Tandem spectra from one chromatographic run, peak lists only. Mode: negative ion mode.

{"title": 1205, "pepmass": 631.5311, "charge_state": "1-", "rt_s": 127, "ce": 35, "mz_array": [299.258], "intensity_array": [1.000]}

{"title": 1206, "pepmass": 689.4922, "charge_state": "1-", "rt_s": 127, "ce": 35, "mz_array": [299.257,367.244,621.505,321.239,319.224], "intensity_array": [1.000,0.533,0.327,0.049,0.041]}

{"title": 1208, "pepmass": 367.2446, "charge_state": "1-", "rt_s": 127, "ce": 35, "mz_array": [299.258,367.245], "intensity_array": [1.000,0.323]}

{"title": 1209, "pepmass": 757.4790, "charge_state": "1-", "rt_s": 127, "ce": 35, "mz_array": [299.258,300.261,367.245,368.248,622.508,736.571,418.405,303.677,160.827,112.985], "intensity_array": [1.000,0.789,0.692,0.542,0.411,0.103,0.100,0.098,0.080,0.080]}

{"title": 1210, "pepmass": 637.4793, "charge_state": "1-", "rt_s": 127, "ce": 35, "mz_array": [299.258,637.479,305.214,112.985,107.132,476.214,158.975,361.280,297.744,269.010], "intensity_array": [1.000,0.196,0.192,0.069,0.060,0.054,0.053,0.051,0.049,0.048]}

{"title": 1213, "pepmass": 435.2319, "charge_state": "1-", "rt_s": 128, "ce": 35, "mz_array": [299.258,367.245,112.985,299.025,319.223], "intensity_array": [1.000,0.784,0.327,0.061,0.043]}

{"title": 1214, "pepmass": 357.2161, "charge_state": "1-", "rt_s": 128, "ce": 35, "mz_array": [357.216,299.258,311.257,139.142,248.779,186.227,301.357,275.245,215.939,82.995], "intensity_array": [1.000,0.518,0.060,0.051,0.050,0.049,0.047,0.047,0.046,0.045]}

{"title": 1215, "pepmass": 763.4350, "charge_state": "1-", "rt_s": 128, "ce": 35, "mz_array": [763.436,299.257,441.189,627.519,461.154,319.224,463.170,717.568,282.994,635.821], "intensity_array": [1.000,0.530,0.518,0.376,0.316,0.237,0.187,0.171,0.169,0.090]}

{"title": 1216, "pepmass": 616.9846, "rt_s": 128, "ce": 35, "mz_array": [480.296,84.990,570.346,571.347,481.297,462.284,170.990,375.238,255.108,125.092], "intensity_array": [1.000,0.801,0.444,0.226,0.214,0.185,0.157,0.153,0.086,0.077]}

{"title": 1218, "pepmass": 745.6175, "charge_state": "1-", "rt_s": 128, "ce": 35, "mz_array": [299.257], "intensity_array": [1.000]}

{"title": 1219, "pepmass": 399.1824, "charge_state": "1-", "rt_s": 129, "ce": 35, "mz_array": [399.182,116.928,381.172,100.933,99.925,115.920,395.151,363.161,282.055,174.054], "intensity_array": [1.000,0.423,0.245,0.101,0.091,0.070,0.039,0.035,0.032,0.029]}

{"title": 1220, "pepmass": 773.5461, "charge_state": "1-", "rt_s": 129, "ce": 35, "mz_array": [473.280,299.257,158.974,100.933,367.245,115.920], "intensity_array": [1.000,0.106,0.084,0.064,0.059,0.056]}

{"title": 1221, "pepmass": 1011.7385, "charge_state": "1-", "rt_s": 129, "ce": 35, "mz_array": [299.258,621.505,367.244,196.887,284.316,541.870,293.061,229.808,209.894,112.963], "intensity_array": [1.000,0.623,0.289,0.090,0.086,0.086,0.084,0.075,0.070,0.056]}

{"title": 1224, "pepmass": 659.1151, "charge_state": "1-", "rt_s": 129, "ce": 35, "mz_array": [225.006,223.027,373.044,299.025,91.021,480.295,357.012,481.297,165.040,613.394], "intensity_array": [1.000,0.994,0.757,0.728,0.654,0.561,0.484,0.446,0.405,0.327]}

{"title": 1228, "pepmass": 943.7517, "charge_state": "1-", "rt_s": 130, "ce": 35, "mz_array": [299.258,621.505,852.647,502.274,313.211,188.865,161.064,211.131,155.890,112.880], "intensity_array": [1.000,0.942,0.122,0.117,0.097,0.092,0.091,0.090,0.082,0.080]}

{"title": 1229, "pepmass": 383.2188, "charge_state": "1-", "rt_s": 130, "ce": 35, "mz_array": [300.261,84.009,98.994,171.059,124.926,250.902,341.299,252.314,303.197,163.903], "intensity_array": [1.000,0.572,0.406,0.403,0.378,0.372,0.372,0.362,0.355,0.311]}

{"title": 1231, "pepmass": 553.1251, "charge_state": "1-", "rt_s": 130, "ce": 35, "mz_array": [225.006,223.027,100.933,284.973,357.011,530.099,267.054,170.850,231.215,127.167], "intensity_array": [1.000,0.277,0.248,0.217,0.196,0.179,0.166,0.161,0.160,0.157]}

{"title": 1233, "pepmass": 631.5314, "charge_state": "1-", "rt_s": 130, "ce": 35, "mz_array": [299.258], "intensity_array": [1.000]}

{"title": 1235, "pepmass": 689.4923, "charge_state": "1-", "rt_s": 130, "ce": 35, "mz_array": [299.257,367.245,621.506,609.413,319.223,321.239,91.021,282.994], "intensity_array": [1.000,0.558,0.307,0.090,0.059,0.055,0.050,0.044]}

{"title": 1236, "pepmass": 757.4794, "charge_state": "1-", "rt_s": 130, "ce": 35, "mz_array": [299.257,367.246,368.247,300.261,563.262,454.507,494.088,303.767,415.742,186.142], "intensity_array": [1.000,0.903,0.841,0.776,0.522,0.496,0.477,0.465,0.456,0.446]}

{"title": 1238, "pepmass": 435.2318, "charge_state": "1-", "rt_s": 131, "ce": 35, "mz_array": [299.258,367.245,112.985,165.040,167.037,321.239], "intensity_array": [1.000,0.793,0.330,0.119,0.070,0.041]}

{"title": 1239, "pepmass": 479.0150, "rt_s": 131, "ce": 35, "mz_array": [96.959,460.438,113.060,342.106,462.203,361.676,242.249,272.005,257.040,299.701], "intensity_array": [1.000,0.566,0.540,0.534,0.531,0.525,0.501,0.486,0.468,0.464]}

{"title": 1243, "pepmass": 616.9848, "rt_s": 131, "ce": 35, "mz_array": [480.295,84.990,570.345,481.298,375.238,571.349,501.727,149.867,578.581,565.195], "intensity_array": [1.000,0.834,0.514,0.256,0.173,0.119,0.096,0.088,0.083,0.079]}

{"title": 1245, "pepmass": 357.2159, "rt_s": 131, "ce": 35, "mz_array": [357.217,299.257,242.798,152.893,155.971,72.082,172.140,64.057,209.092], "intensity_array": [1.000,0.373,0.268,0.257,0.243,0.224,0.219,0.212,0.204]}

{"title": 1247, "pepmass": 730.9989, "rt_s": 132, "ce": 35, "mz_array": [134.988,684.438,552.337,594.385,220.988,462.288,547.833,428.263,289.008,355.227], "intensity_array": [1.000,0.253,0.217,0.146,0.138,0.128,0.084,0.081,0.074,0.070]}

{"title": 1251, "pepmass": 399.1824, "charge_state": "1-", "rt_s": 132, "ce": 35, "mz_array": [399.182,116.928,381.171,125.027,185.935,89.918,275.306,247.046,360.769,125.987], "intensity_array": [1.000,0.343,0.291,0.217,0.192,0.188,0.182,0.178,0.177,0.176]}

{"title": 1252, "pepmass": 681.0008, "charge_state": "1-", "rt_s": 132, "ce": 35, "mz_array": [84.990,170.990], "intensity_array": [1.000,0.217]}

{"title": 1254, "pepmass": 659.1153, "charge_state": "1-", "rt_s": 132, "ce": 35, "mz_array": [299.025,223.027,481.298,480.295,225.006,91.021,613.394,373.043,357.013,165.040], "intensity_array": [1.000,0.954,0.842,0.840,0.788,0.726,0.686,0.657,0.644,0.327]}

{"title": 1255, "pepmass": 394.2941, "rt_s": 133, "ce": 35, "mz_array": [177.137,221.997,224.085,113.943,332.161,177.829,115.111], "intensity_array": [1.000,0.935,0.923,0.900,0.885,0.851,0.834]}

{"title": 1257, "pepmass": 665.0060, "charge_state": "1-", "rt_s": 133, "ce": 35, "mz_array": [84.990,87.008,173.006,99.998,172.015,469.219], "intensity_array": [1.000,0.725,0.717,0.444,0.410,0.405]}

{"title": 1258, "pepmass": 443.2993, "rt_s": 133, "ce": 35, "mz_array": [102.956,73.016,427.415,112.985,83.050,241.296], "intensity_array": [1.000,0.424,0.420,0.397,0.362,0.358]}

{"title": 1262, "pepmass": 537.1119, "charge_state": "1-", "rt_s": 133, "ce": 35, "mz_array": [223.027,239.058,112.985,297.045,491.194,365.090,89.923,160.911,116.855,134.040], "intensity_array": [1.000,0.133,0.132,0.106,0.066,0.062,0.061,0.056,0.054,0.050]}

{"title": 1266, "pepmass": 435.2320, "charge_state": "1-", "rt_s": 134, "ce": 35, "mz_array": [299.258,367.245,112.985,165.040,390.936,167.037,93.974,266.874,151.005], "intensity_array": [1.000,0.856,0.402,0.233,0.141,0.127,0.127,0.123,0.116]}

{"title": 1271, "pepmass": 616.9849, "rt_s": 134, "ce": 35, "mz_array": [480.295,570.344,481.297,84.990,571.348,375.238,113.864,216.785,189.085,314.011], "intensity_array": [1.000,0.390,0.300,0.260,0.254,0.173,0.095,0.093,0.093,0.090]}

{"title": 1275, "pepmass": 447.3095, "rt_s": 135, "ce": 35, "mz_array": [174.955,225.007,447.310,242.942,385.310,223.027,146.961,269.033,112.985,329.284], "intensity_array": [1.000,0.752,0.643,0.309,0.249,0.235,0.189,0.164,0.150,0.124]}

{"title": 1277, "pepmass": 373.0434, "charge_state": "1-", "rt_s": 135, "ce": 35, "mz_array": [282.994,357.012,301.004,225.006,174.955,266.962,267.741,358.992,188.137,145.003], "intensity_array": [1.000,0.920,0.851,0.693,0.511,0.274,0.259,0.259,0.236,0.233]}

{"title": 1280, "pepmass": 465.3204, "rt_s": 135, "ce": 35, "mz_array": [403.320,137.024,260.872,421.331,113.018,69.004,73.048], "intensity_array": [1.000,0.522,0.374,0.270,0.212,0.210,0.198]}

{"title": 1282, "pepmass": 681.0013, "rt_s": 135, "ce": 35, "mz_array": [84.990,170.990,356.980,312.221,665.170,483.244,451.926,107.057,218.072], "intensity_array": [1.000,0.251,0.147,0.137,0.137,0.134,0.132,0.124,0.118]}

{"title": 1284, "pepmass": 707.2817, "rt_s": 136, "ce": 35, "mz_array": [645.582,135.924,198.203,157.833,288.219], "intensity_array": [1.000,0.920,0.882,0.843,0.741]}

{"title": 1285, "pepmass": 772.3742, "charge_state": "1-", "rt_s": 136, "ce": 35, "mz_array": [158.974,594.380,100.933,757.520,751.636,760.425,187.991,458.494,253.150,146.988], "intensity_array": [1.000,0.833,0.542,0.541,0.529,0.525,0.467,0.454,0.453,0.412]}

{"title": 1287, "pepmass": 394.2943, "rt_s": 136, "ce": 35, "mz_array": [173.409,173.400,63.718,189.560,163.462,94.603,64.233,173.731,92.624,206.318], "intensity_array": [1.000,0.253,0.121,0.114,0.112,0.108,0.108,0.108,0.107,0.106]}

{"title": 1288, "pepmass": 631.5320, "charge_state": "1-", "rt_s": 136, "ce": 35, "mz_array": [299.258,393.185,331.906,359.214], "intensity_array": [1.000,0.134,0.132,0.131]}

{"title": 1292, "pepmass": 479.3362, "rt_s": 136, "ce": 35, "mz_array": [415.319,149.141,375.123,216.008,457.282,465.508,190.848,79.063,144.886,113.852], "intensity_array": [1.000,0.684,0.670,0.615,0.611,0.607,0.588,0.553,0.544,0.542]}

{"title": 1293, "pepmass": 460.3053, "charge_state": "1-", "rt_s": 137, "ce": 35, "mz_array": [321.181,132.875,72.911,85.946,79.914], "intensity_array": [1.000,0.820,0.801,0.787,0.700]}

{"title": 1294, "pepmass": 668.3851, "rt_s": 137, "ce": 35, "mz_array": [622.378,213.076,525.397,408.418], "intensity_array": [1.000,0.107,0.106,0.098]}

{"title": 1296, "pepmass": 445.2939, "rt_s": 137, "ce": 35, "mz_array": [112.985,68.995,445.293,383.294,401.306,401.337,128.895,208.939,371.203,92.904], "intensity_array": [1.000,0.469,0.158,0.144,0.093,0.063,0.061,0.058,0.057,0.055]}

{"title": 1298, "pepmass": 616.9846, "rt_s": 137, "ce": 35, "mz_array": [480.295,481.297,570.345,571.347,375.236,164.999,318.308,163.879], "intensity_array": [1.000,0.368,0.344,0.233,0.169,0.119,0.109,0.107]}

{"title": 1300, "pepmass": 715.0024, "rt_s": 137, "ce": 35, "mz_array": [134.988,470.082,104.999,533.798,183.064,292.247,186.896], "intensity_array": [1.000,0.417,0.371,0.331,0.311,0.294,0.260]}

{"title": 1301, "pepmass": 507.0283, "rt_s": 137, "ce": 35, "mz_array": [223.027,165.040,239.059,284.972,149.008,476.294,369.752,369.957,171.868,162.836], "intensity_array": [1.000,0.545,0.342,0.281,0.203,0.125,0.113,0.109,0.108,0.101]}

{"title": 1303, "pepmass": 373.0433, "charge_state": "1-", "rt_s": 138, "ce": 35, "mz_array": [282.994,357.012,225.006,304.912,327.288,174.956,181.797,306.045,146.961,125.144], "intensity_array": [1.000,0.638,0.514,0.487,0.412,0.402,0.373,0.344,0.339,0.326]}

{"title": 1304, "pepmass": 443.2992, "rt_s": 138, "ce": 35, "mz_array": [102.956,110.975,414.054,167.165,165.999,145.958,251.039,307.132,221.151,71.076], "intensity_array": [1.000,0.448,0.273,0.259,0.258,0.253,0.253,0.252,0.247,0.225]}

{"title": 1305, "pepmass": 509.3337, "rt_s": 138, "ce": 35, "mz_array": [449.313,304.913,282.994,299.024,301.004,174.955,223.027,225.024,168.041,165.040], "intensity_array": [1.000,0.208,0.150,0.150,0.133,0.127,0.124,0.121,0.112,0.093]}

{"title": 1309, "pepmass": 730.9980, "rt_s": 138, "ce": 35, "mz_array": [134.988,684.437,552.338,220.988,462.286,254.917,100.934,222.765,380.102,390.892], "intensity_array": [1.000,0.238,0.237,0.196,0.182,0.141,0.117,0.117,0.098,0.096]}

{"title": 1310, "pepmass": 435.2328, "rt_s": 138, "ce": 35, "mz_array": [299.258,367.245,299.184,256.212,351.235,112.985], "intensity_array": [1.000,0.776,0.364,0.343,0.328,0.325]}

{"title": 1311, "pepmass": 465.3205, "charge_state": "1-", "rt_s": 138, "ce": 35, "mz_array": [137.024,403.321,260.872,328.859,211.254,380.088,143.981,80.041,74.971], "intensity_array": [1.000,0.958,0.708,0.552,0.504,0.491,0.487,0.448,0.447]}

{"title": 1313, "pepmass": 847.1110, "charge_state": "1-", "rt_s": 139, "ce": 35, "mz_array": [100.933,158.975,115.920,790.349,827.560,498.758,483.355,597.533,556.768,485.011], "intensity_array": [1.000,0.738,0.613,0.604,0.565,0.532,0.521,0.518,0.506,0.486]}

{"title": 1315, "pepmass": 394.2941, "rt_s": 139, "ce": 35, "mz_array": [173.409,92.261,272.017,341.048,112.241,110.002], "intensity_array": [1.000,0.150,0.147,0.147,0.125,0.118]}

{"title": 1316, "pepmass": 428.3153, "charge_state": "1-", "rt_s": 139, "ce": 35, "mz_array": [428.315,164.071,407.269,240.023,367.814,386.837,262.272,253.275,99.120,204.834], "intensity_array": [1.000,0.557,0.374,0.344,0.342,0.322,0.319,0.312,0.298,0.298]}

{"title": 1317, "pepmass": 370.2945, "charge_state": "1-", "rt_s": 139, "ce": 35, "mz_array": [112.985,370.294,74.024,333.170,307.257,125.167,87.957,139.937,83.044,83.046], "intensity_array": [1.000,0.936,0.683,0.590,0.558,0.527,0.523,0.517,0.491,0.486]}

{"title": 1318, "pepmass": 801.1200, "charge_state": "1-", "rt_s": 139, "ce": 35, "mz_array": [112.985,446.316,237.867,125.061,101.060], "intensity_array": [1.000,0.556,0.529,0.332,0.292]}

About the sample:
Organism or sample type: Homo sapiens
Instrument: Obitrap ID-X Tribrid
Method: HILIC, negative ESI, metabolomics
Decomposition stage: Skeletonised
Clinical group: deceased body donor
Material: tibial bone
Time: 790 days post-mortem
Dataset: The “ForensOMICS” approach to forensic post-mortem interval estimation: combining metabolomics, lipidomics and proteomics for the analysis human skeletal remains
